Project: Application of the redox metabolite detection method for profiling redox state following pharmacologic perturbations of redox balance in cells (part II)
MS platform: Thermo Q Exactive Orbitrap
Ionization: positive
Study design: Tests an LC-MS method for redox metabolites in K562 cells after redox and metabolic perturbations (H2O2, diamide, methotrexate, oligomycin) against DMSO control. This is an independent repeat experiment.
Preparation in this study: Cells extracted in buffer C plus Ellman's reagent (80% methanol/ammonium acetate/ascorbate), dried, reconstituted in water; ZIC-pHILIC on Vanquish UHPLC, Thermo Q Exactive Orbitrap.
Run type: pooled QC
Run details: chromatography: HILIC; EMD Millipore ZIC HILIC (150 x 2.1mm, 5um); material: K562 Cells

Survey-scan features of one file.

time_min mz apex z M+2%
9.41 178.043 1.8e6 1 -
9.41 91.058 1.5e6 - -
9.41 95.013 1.5e6 - -
9.41 523.048 1.2e6 - -
9.45 227.113 8.9e6 1 -
9.45 87.044 5.1e6 - -
9.45 148.004 1.7e6 - -
9.45 398.032 1.2e6 - -
9.48 333.086 9.0e7 1 4
9.48 104.070 2.6e7 1 -
9.48 199.021 1.3e7 1 -
9.48 86.060 4.7e6 1 -
9.48 537.041 1.3e6 1 -
9.52 156.077 3.4e7 - -
9.52 355.067 4.3e6 1 -
9.52 74.096 3.4e6 - -
9.52 110.071 2.3e6 1 -
9.52 250.093 1.9e6 - -
9.55 399.144 7.1e7 1 4
9.55 298.096 4.0e6 1 -
9.59 106.050 8.9e6 1 -
9.59 206.055 6.4e6 - -
9.63 216.063 6.3e6 - -
9.63 76.039 3.7e6 - -
9.63 582.210 1.8e6 - -
9.66 184.081 1.1e7 - -
9.66 389.121 2.9e6 - -
9.66 184.006 2.8e6 - -
9.66 399.129 2.3e6 - -
9.66 427.105 2.0e6 - -
9.66 86.096 1.4e6 - -
9.70 184.073 1.9e9 1 1
9.70 367.138 3.3e8 1 2
9.70 550.205 1.2e7 1 -
9.70 339.107 6.4e6 - -
9.70 125.000 5.7e6 - -
9.70 98.984 1.8e6 - -
9.70 733.269 1.6e6 - -
9.73 148.060 1.2e8 1 1
9.73 130.050 2.7e7 - -
9.73 184.062 8.2e6 - -
9.73 84.044 6.3e6 - -
9.73 185.070 6.2e6 - -
9.73 102.055 4.7e6 - -
9.73 184.138 2.7e6 - -
9.73 367.163 1.9e6 - -
9.73 156.042 1.9e6 - -
9.73 184.091 1.5e6 - -
9.77 184.082 1.2e7 - -
9.77 184.085 3.4e6 - -
9.77 176.055 3.2e6 - -
9.77 184.100 2.0e6 - -
9.77 395.160 1.9e6 - -
9.77 158.045 1.3e6 - -
9.80 159.076 3.7e6 - -
9.84 176.103 3.7e6 - -
9.84 710.115 1.4e6 1 -
9.88 688.133 1.2e7 1 10
9.88 162.076 1.3e6 - -
9.91 505.069 1.5e8 1 7
9.91 134.045 1.1e7 1 -
9.91 262.050 4.9e6 - -
9.91 74.096 2.9e6 - -
9.91 88.039 1.8e6 - -
9.91 116.034 1.4e6 - -
9.95 156.077 8.5e6 - -
9.95 306.075 3.6e6 1 5
9.95 527.051 2.7e6 1 -
9.95 173.021 1.8e6 - -
10.02 428.036 4.9e6 1 5
10.05 489.114 4.8e6 1 4
10.05 339.069 3.7e6 1 -
10.05 716.104 3.1e6 1 11
10.09 114.066 3.2e6 - -
10.09 550.105 1.1e6 1 -
10.13 212.043 1.1e8 1 1
10.13 423.078 2.1e7 1 2
10.13 395.108 1.0e7 1 3
10.13 132.077 8.1e6 1 -
10.13 634.113 3.4e6 1 -
10.13 184.066 2.7e6 - -
10.13 276.118 1.9e6 1 -
10.13 114.091 1.4e6 - -
10.13 445.060 1.1e6 - -
10.16 819.123 2.4e6 1 7
10.16 245.113 2.3e6 1 -
10.20 104.107 4.0e7 1 -
10.20 608.088 1.3e7 1 6
10.20 204.086 5.5e6 1 -
10.20 138.055 1.7e6 1 -
10.20 615.153 1.2e6 1 -
10.23 131.118 2.1e6 - -
10.27 105.110 2.0e6 1 -
10.41 241.031 3.0e6 1 -
10.41 122.071 2.8e6 1 -
10.45 104.107 1.6e7 - -
10.45 265.111 1.6e7 1 4
10.45 146.165 3.9e6 1 -
10.49 74.096 3.3e6 - -
10.49 144.048 1.1e6 - -
